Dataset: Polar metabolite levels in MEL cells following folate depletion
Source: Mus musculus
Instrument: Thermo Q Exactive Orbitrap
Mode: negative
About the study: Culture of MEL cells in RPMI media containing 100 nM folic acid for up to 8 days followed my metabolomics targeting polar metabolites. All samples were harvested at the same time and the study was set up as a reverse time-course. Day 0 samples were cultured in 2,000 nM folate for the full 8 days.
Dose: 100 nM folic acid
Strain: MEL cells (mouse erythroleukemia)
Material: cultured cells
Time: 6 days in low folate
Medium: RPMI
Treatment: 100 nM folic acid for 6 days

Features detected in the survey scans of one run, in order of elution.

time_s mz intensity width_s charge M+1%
552 313.005 1.5e5 16 - -
552 353.074 1.3e5 11 - -
552 538.084 1.2e5 9 - -
552 190.008 1.1e5 11 - -
552 408.048 1.0e5 11 - -
552 149.034 9.6e4 20 - -
552 335.044 8.9e4 11 - -
552 199.171 8.5e4 18 - -
552 124.041 7.1e4 18 - -
552 115.077 7.1e4 20 - -
552 692.117 6.9e4 9 - -
552 111.020 6.8e4 16 - -
552 312.173 5.8e4 9 - -
554 698.084 4.5e5 11 - -
554 203.021 2.6e5 9 - -
554 298.037 2.5e5 9 - -
554 576.033 1.9e5 9 - -
554 169.099 6.8e4 18 - -
554 91.022 5.0e4 16 - -
556 73.570 3.4e5 9 - -
556 390.050 2.8e5 20 - -
556 73.568 2.1e5 9 - -
556 854.136 2.1e5 9 - -
556 98.025 1.3e5 38 - -
558 386.067 4.6e5 7 - -
558 319.080 3.9e5 9 - -
564 519.097 5.4e4 14 - -
573 501.218 4.8e4 27 - -
573 515.233 3.9e4 27 1 34
578 506.054 5.1e4 11 - -
580 507.097 3.5e4 16 - -
580 506.089 3.4e4 14 - -
590 121.030 2.5e5 282 - -
590 280.036 2.4e5 11 - -
593 507.079 4.5e4 11 1 17
595 351.094 3.1e5 11 - -
597 161.010 4.8e5 71 - -
597 119.035 3.8e5 57 - -
597 75.009 3.6e5 66 - -
597 343.093 3.5e5 14 - -
